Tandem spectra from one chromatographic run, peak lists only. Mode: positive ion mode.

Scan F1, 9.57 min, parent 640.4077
* (640.4084 1000)
* (203.1262 256)
* (200.1191 203)
* (200.1529 160)
* (229.1493 160)
* (87.0483 149)
* (252.1564 149)
* (347.7552 149)
* (638.4580 149)
* (545.3581 144)
* (212.9009 133)
* (287.1857 133)
* (99.0821 129)
* (258.1578 120)
* (264.2684 120)
* (284.8141 120)
* (596.6021 118)
* (255.1484 116)
* (278.1939 116)
* (299.3019 116)
* (316.2065 109)
* (475.2824 109)
* (593.6004 109)
* (88.0462 107)
* (135.0985 107)
* (233.1738 107)
* (261.1945 107)
* (551.3536 107)

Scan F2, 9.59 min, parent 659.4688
* (659.4681 1000)
* (551.3275 701)
* (495.2630 580)
* (607.4006 385)
* (496.2705 167)
* (497.3895 156)
* (437.3175 154)
* (266.8244 151)
* (361.1602 143)
* (483.3609 134)
* (88.0499 130)
* (227.1197 128)
* (107.0768 123)
* (446.4603 123)
* (439.1997 121)
* (457.2351 121)
* (519.0555 115)
* (597.3986 115)
* (489.2921 113)
* (175.1369 110)
* (581.3002 106)
* (405.2659 102)
* (550.6909 100)
* (657.3270 100)
* (435.2125 97)
* (177.1128 95)
* (242.8501 95)
* (407.6705 93)

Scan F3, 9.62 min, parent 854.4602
* (305.9798 1000)
* (854.4599 446)
* (306.9830 394)
* (852.5400 304)
* (599.5237 218)
* (184.0743 210)
* (86.1023 208)
* (852.4009 181)
* (267.8382 171)
* (162.9757 168)
* (358.0654 168)
* (395.0665 158)
* (591.5777 158)
* (173.0831 153)
* (585.4581 153)
* (193.1065 151)
* (851.5527 151)
* (242.2831 146)
* (285.0020 146)
* (671.0219 134)
* (283.9995 131)
* (314.2794 126)
* (324.0809 121)
* (685.1271 121)
* (731.4218 119)
* (782.5753 119)
* (138.8979 116)
* (303.9793 116)

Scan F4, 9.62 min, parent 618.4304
* (615.4448 1000)
* (616.4452 309)
* (615.5853 243)
* (616.5831 132)
* (191.1805 92)
* (314.7483 91)
* (291.0848 88)
* (616.1683 87)
* (87.0418 84)
* (175.1290 84)
* (133.0821 83)
* (89.0563 79)
* (582.0193 79)
* (444.3418 71)
* (129.8321 70)
* (167.0305 68)
* (209.2649 68)
* (408.7349 68)
* (614.3868 67)
* (177.1102 66)
* (466.9908 66)
* (608.2335 63)
* (438.2076 62)
* (261.1688 59)
* (447.3302 59)
* (534.0441 59)
* (397.2941 58)
* (615.6686 58)

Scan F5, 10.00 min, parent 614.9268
* (157.1324 1000)
* (206.1396 826)
* (89.0583 791)
* (387.0321 732)
* (594.3180 698)
* (230.1889 674)
* (118.0943 663)
* (215.1606 663)
* (191.8987 640)
* (184.8896 628)
* (408.2448 628)
* (173.1225 616)
* (261.1659 616)
* (285.1165 616)
* (123.1150 604)
* (594.3956 604)
* (51.9453 582)
* (99.0822 582)
* (613.2695 582)
* (140.0719 570)
* (348.1486 546)
* (545.3818 546)
* (102.0986 535)
* (573.0390 523)
* (216.1679 512)
* (446.7255 512)
* (611.3790 512)
* (301.8490 500)

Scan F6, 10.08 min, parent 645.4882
* (645.4913 1000)
* (264.2647 223)
* (573.1005 138)
* (605.8387 128)
* (133.0913 123)
* (601.5260 111)
* (611.3949 111)
* (171.1224 105)
* (643.4918 105)
* (429.2656 103)
* (364.7657 95)
* (456.6956 91)
* (280.2634 89)
* (317.1758 87)
* (187.1098 85)
* (157.1215 83)
* (287.2365 83)
* (478.4308 83)
* (642.3950 83)
* (291.0238 81)
* (341.2984 81)
* (397.2110 77)
* (639.0238 77)
* (643.4427 77)
* (599.5093 75)
* (604.0101 73)
* (115.0722 71)
* (386.7464 71)

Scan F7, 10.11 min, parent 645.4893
* (645.4898 1000)
* (157.1231 209)
* (121.1051 174)
* (606.2503 158)
* (307.1911 155)
* (643.5378 155)
* (296.9100 152)
* (183.2069 149)
* (243.8551 147)
* (269.2327 147)
* (402.7173 144)
* (506.3634 144)
* (342.7655 141)
* (602.4094 141)
* (287.2350 136)
* (264.2771 133)
* (537.4541 122)
* (430.1313 109)
* (601.4681 109)
* (226.8744 106)
* (115.0702 103)
* (273.2201 103)
* (477.3145 101)
* (642.7281 101)
* (623.9190 98)
* (213.1100 95)
* (643.1163 95)
* (415.2597 92)

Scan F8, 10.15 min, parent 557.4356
* (557.4341 1000)
* (81.0704 157)
* (190.9027 141)
* (285.2480 139)
* (89.0599 137)
* (278.2698 137)
* (276.7796 132)
* (314.9912 132)
* (555.3663 128)
* (217.0568 123)
* (261.0721 123)
* (495.2366 123)
* (325.8076 121)
* (459.4177 121)
* (411.2741 117)
* (514.3511 114)
* (555.2665 114)
* (554.2646 110)
* (184.9108 108)
* (298.9027 108)
* (225.1107 105)
* (554.4050 99)
* (469.3428 96)
* (252.9776 94)
* (334.1924 94)
* (357.1439 92)
* (80.9451 90)
* (311.2977 90)

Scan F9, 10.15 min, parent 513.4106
* (513.4134 1000)
* (464.3391 162)
* (93.0698 149)
* (456.3806 138)
* (511.3015 131)
* (471.8051 125)
* (477.1570 125)
* (292.0484 123)
* (372.1637 123)
* (466.2301 116)
* (381.8011 114)
* (183.0638 112)
* (470.2175 112)
* (256.2557 108)
* (281.8192 108)
* (319.8111 106)
* (442.1566 106)
* (354.8112 103)
* (469.3045 103)
* (180.1119 97)
* (191.0703 95)
* (231.0970 95)
* (260.9468 95)
* (409.7960 95)
* (229.2273 93)
* (385.1915 93)
* (186.8839 91)
* (254.2059 91)

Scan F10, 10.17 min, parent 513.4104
* (513.4115 1000)
* (223.1644 139)
* (73.9768 133)
* (475.5170 124)
* (371.2401 122)
* (162.9957 112)
* (426.7876 108)
* (251.1314 103)
* (268.0038 103)
* (207.0190 97)
* (207.7547 97)
* (327.2229 95)
* (177.0253 93)
* (284.2705 93)
* (379.7927 93)
* (469.3083 93)
* (226.8858 89)
* (511.2659 89)
* (317.0408 87)
* (270.9537 86)
* (283.2827 86)
* (313.2684 84)
* (470.3770 84)
* (471.3734 82)
* (229.8296 80)
* (274.2686 80)
* (381.7970 80)
* (258.7135 78)

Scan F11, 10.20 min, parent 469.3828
* (469.3842 1000)
* (467.3166 80)
* (200.8647 78)
* (426.3371 77)
* (456.0536 76)
* (80.9469 74)
* (281.1288 72)
* (425.2846 72)
* (133.0842 68)
* (427.2604 66)
* (267.8736 63)
* (218.9792 62)
* (411.2902 57)
* (466.5606 57)
* (219.2117 54)
* (284.8137 54)
* (212.2282 52)
* (251.0873 51)
* (269.7998 49)
* (337.4125 49)
* (467.1920 48)
* (467.3717 48)
* (134.0168 47)
* (467.8152 46)
* (227.0894 45)
* (414.7361 43)
* (312.7232 40)
* (298.8305 38)

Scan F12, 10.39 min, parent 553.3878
* (553.3860 1000)
* (550.6230 822)
* (551.6259 404)
* (236.1040 202)
* (447.2919 195)
* (184.8919 162)
* (551.3828 162)
* (485.1758 155)
* (119.9286 146)
* (353.2590 143)
* (177.1073 141)
* (299.3084 139)
* (150.1001 131)
* (223.0516 129)
* (425.8042 127)
* (228.9475 124)
* (284.8206 124)
* (99.0781 122)
* (338.3480 122)
* (517.4349 117)
* (226.9517 110)
* (298.3463 110)
* (399.2375 110)
* (420.3336 110)
* (153.9826 103)
* (343.1365 103)
* (142.8783 99)
* (233.0594 99)

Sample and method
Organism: Mus musculus
Instrument: maXis
Study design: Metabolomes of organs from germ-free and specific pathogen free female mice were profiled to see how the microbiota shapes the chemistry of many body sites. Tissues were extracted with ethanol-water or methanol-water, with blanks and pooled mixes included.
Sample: sex: female; method: extraction ethanol-water (9:1); C18 positive ESI; health: healthy; genotype: germ free; extract: ethanol-water (9:1)
Study: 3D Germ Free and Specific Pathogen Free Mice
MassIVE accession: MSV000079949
